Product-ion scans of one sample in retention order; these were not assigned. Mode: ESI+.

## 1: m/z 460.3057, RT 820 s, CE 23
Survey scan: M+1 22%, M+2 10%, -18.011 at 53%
135.924 [65]  144.973 [74]
451.169 [73]  460.303 [100]

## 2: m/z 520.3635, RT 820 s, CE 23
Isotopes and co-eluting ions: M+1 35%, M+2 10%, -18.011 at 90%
108.048 [77]  111.078 [79]
133.004 [96]  201.068 [100]
249.873 [90]  456.526 [98]

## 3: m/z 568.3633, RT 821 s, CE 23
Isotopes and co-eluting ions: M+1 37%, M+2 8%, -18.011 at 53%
69.045 [37]  86.922 [49]
98.953 [37]  366.169 [43]
384.317 [44]  393.414 [41]
483.272 [100]  549.492 [40]

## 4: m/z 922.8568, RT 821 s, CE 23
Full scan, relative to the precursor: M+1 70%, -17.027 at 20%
100.856 [8]  102.128 [17]
111.058 [9]  136.026 [8]
171.071 [9]  201.164 [11]
215.179 [11]  257.227 [10]
288.200 [7]  322.201 [10]
367.335 [11]  443.855 [8]
623.576 [100]  635.594 [7]
637.591 [13]  649.595 [33]

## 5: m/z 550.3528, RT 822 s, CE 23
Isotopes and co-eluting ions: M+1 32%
188.816 [100]  427.677 [93]
484.591 [85]

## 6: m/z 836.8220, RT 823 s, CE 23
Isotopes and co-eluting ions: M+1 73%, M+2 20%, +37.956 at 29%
102.128 [100]  335.213 [22]
357.068 [30]  476.228 [23]
603.352 [24]  622.658 [26]
789.217 [23]

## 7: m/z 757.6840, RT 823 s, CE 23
89.962 [1]  149.045 [1]
167.055 [2]  184.074 [1]
221.084 [2]  225.043 [1]
239.095 [3]  281.051 [5]
295.103 [2]  299.062 [16]
341.018 [2]  355.070 [6]
359.029 [5]  369.350 [1]
389.339 [17]  415.037 [7]
429.089 [9]  503.107 [9]
515.841 [1]  619.384 [1]
671.247 [1]  757.683 [100]

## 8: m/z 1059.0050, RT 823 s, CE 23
180.962 [74]  187.882 [71]
781.873 [100]  928.040 [80]

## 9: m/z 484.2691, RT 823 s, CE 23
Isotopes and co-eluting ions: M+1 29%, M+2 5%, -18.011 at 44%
54.994 [7]  69.917 [5]
72.058 [5]  107.967 [6]
133.086 [12]  212.873 [5]
229.215 [6]  231.102 [5]
238.863 [6]  327.202 [7]
399.177 [33]  467.357 [15]
484.276 [100]

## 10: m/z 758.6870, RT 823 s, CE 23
149.045 [4]  167.055 [3]
184.073 [3]  221.084 [4]
225.043 [2]  239.095 [6]
281.051 [13]  299.062 [27]
300.062 [5]  341.018 [3]
355.070 [11]  356.071 [2]
359.029 [9]  360.029 [2]
389.339 [8]  390.343 [7]
415.037 [10]  429.089 [17]
430.089 [6]  503.107 [11]
504.107 [6]  758.686 [100]

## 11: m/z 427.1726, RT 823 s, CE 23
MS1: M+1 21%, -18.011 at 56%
54.014 [2]  78.933 [2]
81.070 [2]  115.147 [2]
127.832 [2]  130.095 [2]
153.957 [2]  427.172 [100]

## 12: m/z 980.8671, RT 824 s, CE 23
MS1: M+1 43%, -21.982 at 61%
102.128 [24]  128.884 [3]
134.029 [2]  306.354 [2]
681.666 [3]  980.870 [100]

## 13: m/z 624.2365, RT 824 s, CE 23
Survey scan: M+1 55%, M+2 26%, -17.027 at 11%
81.983 [74]  91.023 [85]
147.986 [67]  221.085 [84]
239.096 [100]  241.806 [79]
243.117 [76]  271.171 [64]
295.103 [83]  307.030 [73]
314.221 [67]

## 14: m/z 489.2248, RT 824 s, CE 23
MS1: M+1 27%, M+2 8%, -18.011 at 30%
58.918 [1]  74.074 [1]
92.943 [1]  125.154 [1]
140.178 [1]  347.854 [1]
377.187 [2]  433.252 [2]
461.114 [1]  489.225 [100]

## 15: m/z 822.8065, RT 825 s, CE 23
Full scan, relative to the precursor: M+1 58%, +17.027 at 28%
103.880 [63]  115.983 [54]
123.986 [59]  150.024 [61]
201.174 [61]  431.654 [68]
549.489 [100]  679.646 [64]
789.540 [64]

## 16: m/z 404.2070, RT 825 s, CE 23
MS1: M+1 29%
50.963 [98]  89.060 [98]
176.944 [100]  326.952 [98]

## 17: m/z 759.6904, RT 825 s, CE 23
149.045 [8]  221.084 [11]
239.095 [10]  281.051 [19]
282.052 [7]  299.062 [43]
300.062 [19]  301.060 [7]
355.070 [14]  356.069 [10]
359.028 [11]  360.029 [10]
390.343 [7]  415.035 [11]
416.036 [13]  429.089 [15]
430.089 [20]  431.088 [8]
503.107 [11]  504.108 [16]
505.107 [12]  759.691 [100]

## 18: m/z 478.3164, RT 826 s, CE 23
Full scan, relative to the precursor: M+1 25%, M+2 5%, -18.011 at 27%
74.875 [88]  82.903 [100]
126.892 [85]  180.991 [95]
240.992 [84]

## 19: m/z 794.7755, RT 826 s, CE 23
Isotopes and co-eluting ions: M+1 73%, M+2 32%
184.074 [100]  214.754 [76]
294.192 [73]  612.047 [77]
657.312 [69]  759.067 [72]

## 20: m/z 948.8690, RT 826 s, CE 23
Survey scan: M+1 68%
99.125 [6]  102.128 [9]
140.012 [5]  164.939 [5]
215.231 [5]  414.208 [5]
430.248 [5]  493.696 [5]
523.396 [5]  563.502 [8]
649.591 [100]  661.615 [8]
675.630 [12]  677.650 [5]

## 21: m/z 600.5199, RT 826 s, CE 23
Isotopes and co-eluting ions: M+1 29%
183.107 [86]  242.834 [90]
261.227 [100]

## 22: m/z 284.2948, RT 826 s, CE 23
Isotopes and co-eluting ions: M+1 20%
284.295 [100]

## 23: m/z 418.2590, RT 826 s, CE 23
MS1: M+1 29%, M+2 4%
50.034 [99]  82.053 [93]
152.066 [100]  204.821 [93]
216.275 [83]  290.897 [88]
358.183 [94]  418.261 [87]

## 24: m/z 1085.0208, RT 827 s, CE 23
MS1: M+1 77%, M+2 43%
118.999 [56]  129.852 [52]
202.089 [100]  239.241 [52]
249.249 [53]  338.031 [58]
434.103 [57]  465.897 [49]

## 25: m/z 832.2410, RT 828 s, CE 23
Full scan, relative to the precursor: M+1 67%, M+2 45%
159.872 [6]  221.085 [14]
225.135 [6]  239.096 [12]
281.051 [10]  299.062 [30]
355.070 [100]  356.072 [8]
359.028 [14]  380.412 [6]
415.037 [14]  429.091 [26]
433.795 [6]  705.674 [7]

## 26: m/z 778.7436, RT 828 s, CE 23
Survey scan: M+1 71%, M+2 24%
101.129 [79]  102.127 [87]
109.989 [76]  115.055 [72]
184.073 [100]  231.117 [66]
298.025 [64]  323.013 [62]
369.355 [83]

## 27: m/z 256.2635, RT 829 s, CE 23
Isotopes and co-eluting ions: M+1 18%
256.263 [100]

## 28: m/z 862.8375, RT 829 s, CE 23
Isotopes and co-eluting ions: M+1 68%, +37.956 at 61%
102.128 [100]  106.024 [23]
127.009 [22]  146.070 [20]
275.250 [23]  287.819 [21]
323.658 [22]  660.301 [27]
747.451 [24]  801.025 [23]
842.999 [21]

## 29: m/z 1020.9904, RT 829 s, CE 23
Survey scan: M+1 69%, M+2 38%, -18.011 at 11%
122.425 [85]  127.759 [78]
138.330 [86]  299.727 [92]
843.852 [100]

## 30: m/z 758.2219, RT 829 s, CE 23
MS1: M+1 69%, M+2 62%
107.037 [4]  138.036 [4]
149.045 [7]  167.055 [9]
184.073 [8]  221.085 [12]
225.043 [11]  239.095 [21]
281.052 [27]  285.011 [3]
295.103 [6]  299.062 [100]
341.019 [6]  355.070 [37]
359.028 [31]  366.808 [3]
389.339 [18]  415.037 [42]
429.089 [57]  475.003 [5]
503.107 [60]  758.224 [5]

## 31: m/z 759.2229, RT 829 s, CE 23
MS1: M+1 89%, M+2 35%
149.045 [16]  167.055 [15]
184.074 [24]  221.084 [14]
225.043 [11]  239.094 [16]
281.051 [38]  282.052 [20]
299.062 [100]  300.062 [44]
341.018 [10]  355.070 [29]
356.069 [31]  359.028 [34]
360.029 [21]  389.341 [9]
415.037 [33]  416.037 [36]
429.089 [36]  430.091 [51]
503.108 [23]  504.108 [52]

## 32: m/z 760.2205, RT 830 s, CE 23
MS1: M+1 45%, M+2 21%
184.073 [100]  221.085 [20]
239.096 [24]  281.052 [30]
283.049 [29]  299.062 [76]
300.062 [37]  301.059 [57]
355.069 [26]  356.072 [22]
357.070 [26]  359.030 [31]
360.032 [18]  415.037 [20]
416.038 [23]  417.035 [21]
429.088 [23]  430.090 [32]
431.087 [40]  503.106 [26]
504.107 [21]  505.104 [55]

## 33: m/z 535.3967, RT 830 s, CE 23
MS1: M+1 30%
168.971 [1]  198.848 [1]
202.914 [1]  216.993 [1]
281.051 [1]  299.062 [4]
305.349 [1]  421.345 [1]
503.104 [2]  535.396 [100]

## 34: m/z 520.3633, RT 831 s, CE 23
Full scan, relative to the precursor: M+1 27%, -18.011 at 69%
62.044 [85]  199.895 [85]
221.019 [89]  223.166 [99]
244.118 [99]  300.741 [100]

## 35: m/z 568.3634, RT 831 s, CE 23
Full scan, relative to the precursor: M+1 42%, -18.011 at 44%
78.088 [39]  108.051 [37]
118.851 [36]  257.200 [41]
483.271 [100]  512.294 [42]

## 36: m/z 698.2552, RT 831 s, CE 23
102.128 [100]  108.128 [19]
178.903 [19]  221.084 [29]
239.095 [50]  295.103 [50]
299.060 [19]  369.122 [46]
509.458 [42]  537.487 [23]

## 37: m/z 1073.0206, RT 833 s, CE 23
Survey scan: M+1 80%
162.022 [75]  239.157 [85]
336.843 [100]  536.321 [92]
794.069 [96]  962.614 [87]

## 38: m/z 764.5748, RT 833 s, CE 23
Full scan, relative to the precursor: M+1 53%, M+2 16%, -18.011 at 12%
85.101 [5]  85.902 [4]
97.970 [5]  102.128 [100]
131.938 [5]  218.239 [5]
235.941 [4]  405.061 [4]
461.123 [5]  461.161 [5]
607.390 [17]  663.453 [15]
764.578 [4]

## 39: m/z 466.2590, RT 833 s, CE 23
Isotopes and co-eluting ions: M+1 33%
53.958 [82]  177.134 [86]
323.085 [88]  347.773 [100]

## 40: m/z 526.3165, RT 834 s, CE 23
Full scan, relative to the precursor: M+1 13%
89.060 [27]  93.967 [26]
115.852 [21]  168.052 [24]
183.179 [24]  327.201 [40]
441.225 [100]  472.130 [24]
472.234 [24]

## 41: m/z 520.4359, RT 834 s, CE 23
65.952 [100]  108.936 [91]
154.164 [89]  298.970 [99]

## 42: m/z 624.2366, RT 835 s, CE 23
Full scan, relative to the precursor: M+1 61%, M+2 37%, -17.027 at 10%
101.873 [57]  295.103 [100]
561.376 [58]

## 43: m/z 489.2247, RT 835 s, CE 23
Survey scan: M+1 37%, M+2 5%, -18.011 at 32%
211.785 [1]  253.713 [1]
377.189 [1]  385.757 [1]
418.995 [2]  433.250 [2]
477.992 [1]  489.225 [100]

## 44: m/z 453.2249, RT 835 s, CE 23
57.070 [8]  71.085 [4]
81.070 [9]  83.086 [4]
94.018 [4]  137.956 [4]
155.143 [5]  453.224 [100]

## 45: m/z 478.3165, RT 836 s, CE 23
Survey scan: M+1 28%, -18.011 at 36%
87.005 [77]  97.078 [76]
120.930 [89]  206.810 [100]
233.270 [73]  293.879 [82]
435.972 [79]

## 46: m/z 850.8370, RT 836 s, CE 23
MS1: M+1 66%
95.862 [9]  102.128 [18]
104.931 [9]  211.127 [11]
234.058 [9]  306.071 [9]
404.748 [10]  437.893 [10]
549.490 [9]  551.503 [42]
558.760 [12]  577.518 [100]
672.658 [10]  703.379 [11]
805.920 [9]

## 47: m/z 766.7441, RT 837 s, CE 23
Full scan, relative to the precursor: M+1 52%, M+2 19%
102.128 [100]  106.006 [54]
119.089 [64]  184.073 [92]
204.254 [68]  249.837 [67]
304.922 [63]  323.963 [53]
342.198 [57]  447.168 [64]

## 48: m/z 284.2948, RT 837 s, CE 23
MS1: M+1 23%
284.295 [100]

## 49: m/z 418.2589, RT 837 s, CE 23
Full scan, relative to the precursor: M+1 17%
54.957 [66]  143.984 [74]
181.054 [65]  246.869 [68]
418.261 [100]

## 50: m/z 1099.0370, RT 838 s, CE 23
149.049 [56]  191.928 [70]
202.066 [100]  347.234 [69]
353.799 [52]  365.387 [62]
439.459 [63]  896.914 [70]

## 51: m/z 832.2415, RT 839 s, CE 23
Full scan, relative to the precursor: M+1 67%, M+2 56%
87.868 [7]  88.093 [8]
145.140 [6]  156.067 [7]
157.889 [6]  159.049 [6]
221.085 [12]  239.095 [18]
281.052 [10]  299.062 [26]
332.287 [6]  355.069 [100]
356.072 [7]  359.029 [9]
414.980 [6]  415.036 [11]
429.089 [14]  503.110 [8]
721.824 [6]

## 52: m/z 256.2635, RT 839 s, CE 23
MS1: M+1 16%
256.185 [1]  256.263 [100]

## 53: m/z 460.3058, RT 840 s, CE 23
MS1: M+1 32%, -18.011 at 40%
89.049 [97]  195.919 [99]
199.045 [86]  252.307 [93]
302.818 [98]  411.344 [100]

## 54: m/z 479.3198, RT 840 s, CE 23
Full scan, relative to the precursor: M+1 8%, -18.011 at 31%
122.903 [87]  230.879 [92]
290.811 [84]  306.026 [100]
347.211 [91]

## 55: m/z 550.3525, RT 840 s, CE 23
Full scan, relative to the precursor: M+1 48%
113.877 [81]  168.179 [80]
199.839 [87]  201.780 [86]
291.103 [99]  326.060 [100]
376.933 [79]  454.861 [82]
535.059 [82]

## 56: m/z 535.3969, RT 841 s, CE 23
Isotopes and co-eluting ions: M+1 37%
116.863 [1]  119.135 [1]
134.907 [1]  281.052 [2]
285.068 [1]  299.062 [3]
415.036 [3]  446.541 [1]
485.096 [1]  535.397 [100]

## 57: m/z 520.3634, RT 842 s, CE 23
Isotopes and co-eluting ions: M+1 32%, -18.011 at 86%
104.869 [88]  134.834 [90]
136.843 [100]

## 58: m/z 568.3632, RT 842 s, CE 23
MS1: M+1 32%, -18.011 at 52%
64.898 [56]  73.967 [54]
167.997 [48]  469.495 [52]
483.272 [100]

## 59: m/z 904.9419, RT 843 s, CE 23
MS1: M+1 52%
102.128 [100]  142.055 [7]
202.089 [14]  260.316 [8]
265.254 [6]  319.742 [7]
321.288 [7]  351.842 [7]
409.382 [7]  603.536 [42]
604.539 [20]  605.547 [66]
606.554 [13]

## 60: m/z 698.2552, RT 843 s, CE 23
102.128 [100]  113.090 [27]
121.162 [29]  167.056 [31]
221.085 [55]  225.837 [31]
229.019 [28]  239.095 [62]
295.103 [47]  299.061 [29]
309.207 [29]  369.121 [49]
509.457 [77]  537.488 [55]
654.941 [33]

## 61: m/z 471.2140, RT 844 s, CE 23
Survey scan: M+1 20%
132.076 [3]  139.068 [3]
172.890 [3]  188.870 [4]
286.079 [3]  418.715 [4]
471.214 [100]

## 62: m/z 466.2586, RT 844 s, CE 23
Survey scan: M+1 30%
57.929 [100]  60.053 [93]
66.987 [72]  104.137 [76]
200.868 [69]  248.737 [89]
381.168 [95]

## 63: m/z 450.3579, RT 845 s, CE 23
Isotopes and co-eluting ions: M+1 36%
58.953 [92]  58.994 [81]
107.942 [91]  151.044 [83]
169.216 [87]  176.027 [97]
219.810 [100]

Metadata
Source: Homo sapiens
Mass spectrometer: Thermo Orbitrap Exploris 240
Time: 48 hours post infection
Strain: HFF-hTERT fibroblasts
Material: cultured fibroblast cells
Treatment: HCMV infection (TB40/E-GFP)
This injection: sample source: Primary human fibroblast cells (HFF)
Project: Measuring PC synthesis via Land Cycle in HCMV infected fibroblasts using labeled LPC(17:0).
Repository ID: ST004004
